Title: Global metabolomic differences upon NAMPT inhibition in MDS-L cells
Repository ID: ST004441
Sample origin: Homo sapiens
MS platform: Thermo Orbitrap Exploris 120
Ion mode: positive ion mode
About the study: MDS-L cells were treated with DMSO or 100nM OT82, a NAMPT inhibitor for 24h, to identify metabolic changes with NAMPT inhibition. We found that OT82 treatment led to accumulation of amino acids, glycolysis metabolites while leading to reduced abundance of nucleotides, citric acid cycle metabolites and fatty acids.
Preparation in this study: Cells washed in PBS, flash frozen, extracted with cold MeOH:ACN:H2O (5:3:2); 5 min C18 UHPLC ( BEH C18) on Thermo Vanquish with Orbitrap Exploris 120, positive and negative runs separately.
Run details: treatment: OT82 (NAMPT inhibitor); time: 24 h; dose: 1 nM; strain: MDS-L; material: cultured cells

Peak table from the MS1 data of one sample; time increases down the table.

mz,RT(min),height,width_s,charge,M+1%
181.988,1.38,4.7e4,5,-,-
146.053,1.38,4.6e4,38,-,-
133.050,1.38,3.1e4,28,-,-
295.871,1.38,3.0e4,22,-,-
136.076,1.38,3.0e4,31,-,-
151.035,1.39,8.6e4,54,-,-
94.546,1.39,3.0e4,8,-,-
90.507,1.39,4.9e5,2,-,-
114.964,1.39,9.4e4,43,-,-
176.013,1.39,9.3e4,46,-,-
180.990,1.39,1.8e5,45,-,-
131.904,1.39,1.3e5,55,-,-
143.959,1.39,7.0e4,2,-,-
160.972,1.39,5.1e4,20,-,-
113.029,1.39,4.7e4,5,-,-
217.034,1.39,3.6e4,32,-,-
173.081,1.39,3.0e4,8,-,-
96.515,1.40,3.0e4,2,-,-
143.040,1.40,9.3e4,42,-,-
117.982,1.40,5.6e4,11,-,-
207.985,1.40,4.7e4,47,-,-
112.528,1.41,4.9e5,51,-,-
172.018,1.41,3.7e4,17,-,-
160.006,1.41,3.6e4,9,-,-
68.993,1.41,3.8e5,1,-,-
90.507,1.41,3.6e5,2,-,-
77.001,1.41,5.3e4,28,-,-
159.113,1.41,3.7e4,58,-,-
123.040,1.41,3.5e4,38,-,-
199.997,1.41,3.2e4,21,-,-
142.962,1.42,1.1e5,43,-,-
119.029,1.42,8.5e4,9,-,-
98.016,1.42,6.8e4,2,-,-
78.500,1.42,3.8e4,4,-,-
109.524,1.42,3.7e4,4,-,-
87.081,1.42,2.9e5,44,-,-
100.014,1.42,1.7e5,10,-,-
115.964,1.42,1.7e5,3,-,-
186.981,1.42,1.5e5,54,-,-
287.889,1.42,1.3e5,21,-,-
223.064,1.42,1.1e5,48,-,-
88.023,1.42,8.6e4,18,-,-
143.959,1.42,7.3e4,2,-,-
113.029,1.42,4.9e4,1,-,-
101.509,1.43,1.5e5,55,-,-
92.522,1.43,5.8e4,2,-,-
299.062,1.43,5.1e4,39,-,-
200.996,1.43,4.7e4,26,-,-
129.066,1.43,3.5e4,57,-,-
167.090,1.43,1.3e5,10,-,-
200.000,1.43,9.1e4,45,-,-
99.034,1.43,4.6e4,12,-,-
102.553,1.43,3.3e4,18,-,-
68.993,1.43,3.7e5,5,-,-
149.956,1.43,1.8e5,19,-,-
155.974,1.43,7.2e4,37,-,-
100.513,1.43,4.8e4,43,-,-
298.082,1.43,3.5e4,18,-,-
254.949,1.44,6.5e4,14,-,-
87.506,1.44,5.0e4,6,-,-
177.477,1.44,4.2e4,9,-,-
226.954,1.44,4.1e4,19,-,-
167.055,1.44,3.5e4,33,-,-
138.480,1.44,3.3e4,11,-,-
508.828,1.44,3.3e4,32,-,-
158.003,1.45,3.5e5,51,-,-
125.986,1.45,2.2e5,51,-,-
119.536,1.45,3.4e4,2,-,-
120.081,1.45,1.7e5,9,-,-
110.519,1.45,8.4e4,3,-,-
150.014,1.45,6.6e4,52,-,-
92.504,1.45,4.7e4,2,-,-
141.091,1.45,3.5e4,38,-,-
128.042,1.45,3.2e4,43,-,-
113.035,1.45,3.0e4,26,-,-
99.011,1.46,2.2e5,28,-,-
83.536,1.46,9.5e4,7,-,-
113.029,1.46,4.2e4,3,-,-
249.939,1.46,3.5e4,14,-,-
167.944,1.46,3.1e4,2,-,-
148.977,1.46,4.1e5,42,-,-
276.897,1.46,1.2e5,24,-,-
304.892,1.46,8.8e4,30,-,-
467.801,1.46,8.4e4,43,-,-
146.081,1.46,4.1e4,52,-,-
224.989,1.46,3.9e4,12,-,-
149.988,1.46,3.8e4,5,-,-
259.402,1.46,3.0e4,12,-,-
171.993,1.47,5.0e5,44,-,-
90.507,1.47,4.5e5,3,-,-
103.039,1.47,1.5e5,51,-,-
143.959,1.47,7.4e4,20,-,-
255.376,1.47,6.0e4,5,-,-
71.029,1.47,6.0e4,8,-,-
259.894,1.47,5.3e4,21,-,-
112.520,1.47,5.0e4,4,-,-
270.887,1.47,4.2e4,9,-,-
169.998,1.47,4.0e4,41,-,-
111.044,1.47,3.7e4,52,-,-
181.996,1.47,3.7e4,5,-,-
100.932,1.47,3.1e4,11,-,-
78.500,1.47,3.0e4,2,-,-
258.886,1.47,3.4e4,3,-,-
174.944,1.48,3.0e4,11,-,-
201.927,1.48,3.0e4,8,-,-
163.965,1.48,3.8e4,30,-,-
113.029,1.48,3.4e4,4,-,-
90.507,1.48,4.2e5,2,-,-
159.965,1.48,9.8e4,41,-,-
69.994,1.49,3.1e4,4,-,-
115.964,1.50,2.0e5,8,-,-
317.900,1.50,6.7e4,33,-,-
112.519,1.50,5.5e4,1,-,-
117.530,1.50,5.6e4,6,-,-
105.016,1.50,4.8e4,6,-,-
172.996,1.50,3.0e4,9,-,-
133.905,1.51,5.5e4,55,-,-
97.992,1.51,3.0e4,9,-,-
135.081,1.52,5.5e4,32,-,-
97.969,1.52,3.9e4,34,-,-
87.505,1.52,3.9e4,3,-,-
329.160,1.52,4.0e5,66,-,-
68.993,1.52,3.8e5,2,-,-
161.970,1.52,7.9e4,49,-,-
112.520,1.52,6.3e4,1,-,-
185.081,1.52,4.7e4,32,-,-
104.071,1.52,4.2e4,61,-,-
127.039,1.53,4.1e5,67,-,-
156.066,1.53,4.0e4,38,-,-
114.526,1.53,3.0e4,17,-,-
138.480,1.53,3.0e4,6,-,-
179.493,1.53,3.0e4,6,-,-
121.065,1.53,4.2e5,59,-,-
84.081,1.53,9.2e4,28,-,-
101.012,1.53,7.1e4,12,-,-
117.935,1.54,3.0e4,43,-,-
98.016,1.54,6.5e4,8,-,-
119.029,1.54,6.5e4,3,-,-
259.402,1.54,4.3e4,15,-,-
94.546,1.54,3.2e4,3,-,-
200.972,1.55,3.2e5,51,-,-
156.966,1.55,1.8e5,30,-,-
159.962,1.55,7.4e4,34,-,-
101.012,1.55,6.4e4,2,-,-
112.520,1.55,4.1e4,2,-,-
87.506,1.55,3.6e4,5,-,-
68.993,1.56,3.1e5,13,-,-
126.055,1.56,1.5e5,66,-,-
185.983,1.56,1.0e5,53,-,-
231.904,1.56,3.0e4,1,-,-
182.962,1.57,6.7e4,50,-,-
128.071,1.57,8.3e4,65,-,-
158.081,1.57,5.5e4,63,-,-
162.998,1.58,8.0e4,33,-,-
90.507,1.58,4.5e5,6,-,-
119.029,1.59,7.2e4,4,-,-
112.520,1.59,4.8e4,2,-,-
113.029,1.59,4.1e4,6,-,-
69.994,1.59,3.0e4,2,-,-
252.886,1.59,3.0e4,7,-,-
266.884,1.60,7.3e4,8,-,-
217.003,1.60,4.7e4,18,-,-
117.055,1.60,8.6e4,53,-,-
129.055,1.60,6.1e4,34,-,-
139.982,1.61,5.6e4,24,-,-
101.060,1.61,5.4e4,56,-,-
405.239,1.62,9.6e4,65,-,-
275.889,1.62,1.5e5,14,-,-
292.376,1.63,1.1e5,11,-,-
184.961,1.63,6.2e4,36,-,-
163.940,1.63,3.9e4,35,-,-
208.944,1.63,3.6e4,28,-,-
85.029,1.64,3.4e4,54,-,-
108.518,1.64,1.1e5,31,-,-
187.960,1.64,4.5e4,21,-,-
236.939,1.65,1.2e5,35,-,-
204.967,1.65,1.2e5,35,-,-
101.012,1.65,5.7e4,5,-,-
113.030,1.65,4.4e4,8,-,-
119.029,1.65,6.3e4,2,-,-
307.083,1.65,3.2e4,8,-,-
243.159,1.66,3.2e4,16,-,-
113.060,1.66,5.1e4,33,-,-
99.044,1.67,8.6e4,52,-,-
101.012,1.69,6.2e4,2,-,-
135.907,1.69,5.1e4,56,-,-
119.029,1.69,4.1e4,3,-,-
112.039,1.69,4.0e4,31,-,-
91.028,1.70,7.4e4,3,-,-
157.013,1.70,4.4e4,29,-,-
87.044,1.70,3.6e4,3,-,-
181.996,1.70,3.1e4,5,-,-
194.118,1.70,4.1e5,2,1,18
101.012,1.70,5.9e4,2,-,-
301.887,1.70,3.5e4,9,-,-
812.003,1.71,1.4e5,1,-,-
811.859,1.71,1.0e5,1,-,-
811.717,1.71,6.1e4,1,-,-
129.055,1.71,5.9e4,2,-,-
303.884,1.72,2.0e5,24,-,-
124.039,1.72,1.4e5,66,-,-
91.028,1.72,8.4e4,5,-,-
186.076,1.72,3.5e4,53,-,-
127.075,1.72,3.5e4,46,-,-
247.167,1.72,3.8e5,2,1,13
199.988,1.72,3.5e5,42,1,7
149.956,1.72,2.6e5,21,-,-
173.078,1.72,1.8e5,1,-,-
144.066,1.72,1.1e5,66,-,-
242.100,1.72,1.0e5,2,-,-
151.096,1.72,4.6e4,1,-,-
316.804,1.73,1.2e5,1,-,-
115.039,1.73,9.9e4,57,-,-
80.050,1.73,7.9e4,8,-,-
178.123,1.73,7.7e4,2,-,-
312.132,1.73,6.7e4,1,-,-
208.133,1.73,4.7e4,1,-,-
140.071,1.73,3.7e4,11,-,-
112.520,1.73,7.1e4,3,-,-
100.014,1.74,1.7e5,14,-,-
243.183,1.74,9.5e4,1,-,-
184.058,1.74,6.3e4,4,-,-
263.935,1.74,1.2e5,1,-,-
302.196,1.74,9.7e4,1,-,-
256.850,1.74,9.4e4,1,-,-
119.029,1.74,4.9e4,2,-,-
102.536,1.74,4.6e4,3,-,-
221.170,1.74,2.9e4,1,-,-
827.923,1.75,4.0e5,1,3,142
621.319,1.75,3.7e5,1,-,-
710.508,1.75,2.1e5,1,-,-
263.684,1.75,1.7e5,1,-,-
623.068,1.75,1.2e5,1,-,-
267.785,1.75,1.0e5,1,-,-
267.985,1.75,8.4e4,1,-,-
166.086,1.75,8.3e4,2,-,-
351.243,1.75,6.8e4,1,-,-
210.113,1.75,6.7e4,4,-,-
227.983,1.75,6.4e4,9,-,-
217.105,1.75,4.0e5,1,-,-
232.154,1.75,3.8e5,1,1,12
623.318,1.75,3.3e5,1,-,-
623.193,1.75,3.2e5,1,2,48
623.444,1.75,2.7e5,1,-,-
621.194,1.75,2.6e5,1,-,-
623.569,1.75,2.5e5,1,-,-
195.123,1.75,2.2e5,1,-,-
830.422,1.75,2.1e5,1,1,77
712.793,1.75,2.1e5,1,-,-
706.083,1.75,1.9e5,1,-,-
708.655,1.75,1.7e5,1,-,-
711.934,1.75,1.7e5,1,-,-
799.935,1.75,1.5e5,1,-,-
857.001,1.75,1.4e5,1,-,-
826.429,1.75,1.3e5,2,-,-
324.621,1.75,7.8e4,1,-,-
112.520,1.75,7.6e4,1,-,-
334.479,1.75,6.7e4,1,-,-
192.138,1.75,6.2e4,2,-,-
334.730,1.75,5.4e4,1,-,-
290.189,1.75,4.8e4,1,-,-
298.097,1.75,3.6e5,1,-,-
708.511,1.75,2.1e5,1,-,-
708.368,1.75,1.6e5,1,-,-
826.262,1.75,1.6e5,1,-,-
708.225,1.75,1.2e5,1,-,-
708.798,1.75,9.4e4,1,-,-
856.930,1.75,8.6e4,1,-,-
619.948,1.75,8.1e4,1,-,-
922.691,1.75,5.5e4,1,-,-
222.113,1.75,5.5e4,5,-,-
155.070,1.75,5.1e4,23,-,-
314.092,1.76,1.3e5,1,-,-
294.861,1.76,4.6e5,1,3,54
256.175,1.76,3.0e5,1,-,-
292.192,1.76,2.9e5,1,2,32
290.591,1.76,2.1e5,1,-,-
292.443,1.76,2.0e5,1,-,-
362.987,1.76,1.8e5,1,-,-
290.791,1.76,1.6e5,1,-,-
347.427,1.76,1.5e5,1,-,-
284.207,1.76,1.5e5,1,-,-
363.238,1.76,1.3e5,1,-,-
347.227,1.76,1.2e5,1,-,-
146.118,1.76,1.1e5,1,-,-
289.523,1.76,7.2e4,1,-,-
94.045,1.77,1.9e5,8,-,-
176.074,1.77,1.9e5,2,-,-
275.110,1.77,9.7e4,1,-,-
159.092,1.77,7.3e4,1,-,-
224.128,1.77,6.3e4,2,-,-
116.524,1.77,5.5e4,4,-,-
155.994,1.77,5.3e4,1,-,-
115.964,1.77,2.7e5,6,-,-
156.991,1.77,1.8e5,6,-,-
157.084,1.77,1.6e5,2,-,-
328.203,1.77,1.4e5,1,-,-
117.960,1.77,1.1e5,5,-,-
114.073,1.77,9.0e4,48,-,-
158.986,1.77,8.1e4,6,-,-
138.055,1.77,5.6e4,8,-,-
305.157,1.78,4.5e5,1,-,-
111.519,1.78,2.3e5,7,-,-
113.017,1.78,1.9e5,5,-,-
313.397,1.78,1.3e5,1,-,-
313.598,1.78,1.2e5,1,-,-
328.454,1.78,1.1e5,1,-,-
112.520,1.78,1.0e5,2,-,-
139.988,1.78,8.1e4,4,-,-
147.031,1.78,7.7e4,6,-,-
140.068,1.78,6.4e4,4,-,-
217.016,1.78,6.0e4,2,-,-
115.076,1.78,5.6e4,8,-,-
99.081,1.78,2.6e5,2,-,-
320.700,1.78,2.6e5,1,-,-
109.522,1.78,1.2e5,4,-,-
225.110,1.78,1.0e5,2,-,-
316.212,1.79,3.6e5,1,-,-
118.030,1.79,3.0e5,3,-,-
246.170,1.79,2.3e5,1,-,-
349.183,1.79,2.3e5,1,-,-
327.201,1.79,1.8e5,1,-,-
766.701,1.79,1.5e5,2,-,-
127.036,1.79,1.3e5,3,-,-
119.049,1.79,1.0e5,2,-,-
131.534,1.79,7.4e4,2,-,-
659.671,1.79,5.0e5,1,-,-
952.410,1.79,4.3e5,1,3,88
779.975,1.79,3.8e5,1,-,-
714.393,1.79,3.6e5,1,-,-
952.299,1.79,3.4e5,1,3,163
766.854,1.79,1.8e5,1,-,-
780.065,1.79,1.5e5,1,-,-
432.280,1.80,4.9e5,1,-,-
714.977,1.80,4.6e5,1,-,-
715.060,1.80,3.5e5,1,-,-
659.594,1.80,3.2e5,1,-,-
830.426,1.80,1.7e5,1,-,-
830.676,1.80,1.2e5,1,-,-
933.061,1.80,4.6e5,1,-,-
712.294,1.80,1.2e5,1,-,-
932.999,1.80,3.9e5,2,-,-
932.943,1.80,3.3e5,1,-,-
797.160,1.81,4.6e5,1,-,-
658.700,1.82,4.3e5,1,-,-
890.768,1.82,4.9e5,3,-,-
797.055,1.82,4.8e5,2,-,-
631.296,1.82,3.5e5,3,-,-
798.532,1.82,3.4e5,2,-,-
792.771,1.82,3.1e5,1,-,-
215.125,1.83,4.3e5,1,-,-
805.210,1.83,3.8e5,1,-,-
890.824,1.83,3.7e5,2,-,-
798.423,1.83,5.0e5,3,-,-
688.458,1.83,4.8e5,1,-,-
792.921,1.83,4.6e5,2,-,-
755.116,1.83,4.3e5,2,-,-
890.708,1.83,4.0e5,2,-,-
834.497,1.83,2.9e5,2,-,-
172.956,1.84,4.3e5,13,-,-
834.604,1.84,3.5e5,2,-,-
385.220,1.84,3.1e5,2,-,-
213.142,1.84,4.3e5,2,-,-
130.159,1.84,3.8e5,23,-,-
112.519,1.84,2.6e5,2,-,-
82.537,1.85,3.7e5,3,-,-
100.076,1.85,3.7e5,12,-,-
171.099,1.85,3.1e5,2,-,-
295.115,1.85,2.1e5,2,-,-
285.130,1.85,1.5e5,2,-,-
145.050,1.85,2.5e5,6,-,-
68.993,1.85,2.1e5,8,-,-
343.212,1.86,3.0e5,15,-,-
169.086,1.86,1.8e5,5,-,-
159.969,1.86,3.4e5,12,-,-
321.131,1.86,1.8e5,6,-,-
325.126,1.86,1.6e5,3,-,-
355.064,1.87,3.4e5,2,-,-
172.133,1.87,1.7e5,1,-,-
102.055,1.87,1.2e5,6,-,-
194.115,1.87,2.4e5,1,-,-
757.152,1.87,1.9e5,2,-,-
209.115,1.87,1.8e5,2,-,-
120.026,1.87,1.6e5,6,-,-
441.246,1.87,1.5e5,3,-,-
155.992,1.87,1.0e5,5,-,-
98.014,1.88,4.4e5,12,-,-
101.509,1.88,1.9e5,10,-,-
121.065,1.88,1.3e5,6,-,-
107.020,1.88,9.6e4,5,-,-
119.086,1.88,3.7e5,14,-,-
94.045,1.88,3.3e5,5,-,-
117.960,1.88,3.0e5,9,-,-
118.086,1.88,2.6e5,11,-,-
265.105,1.88,2.1e5,4,-,-
375.098,1.88,1.8e5,2,-,-
311.146,1.88,1.6e5,5,-,-
271.115,1.88,1.4e5,4,-,-
114.055,1.88,8.0e4,6,-,-
251.185,1.89,2.9e5,2,-,-
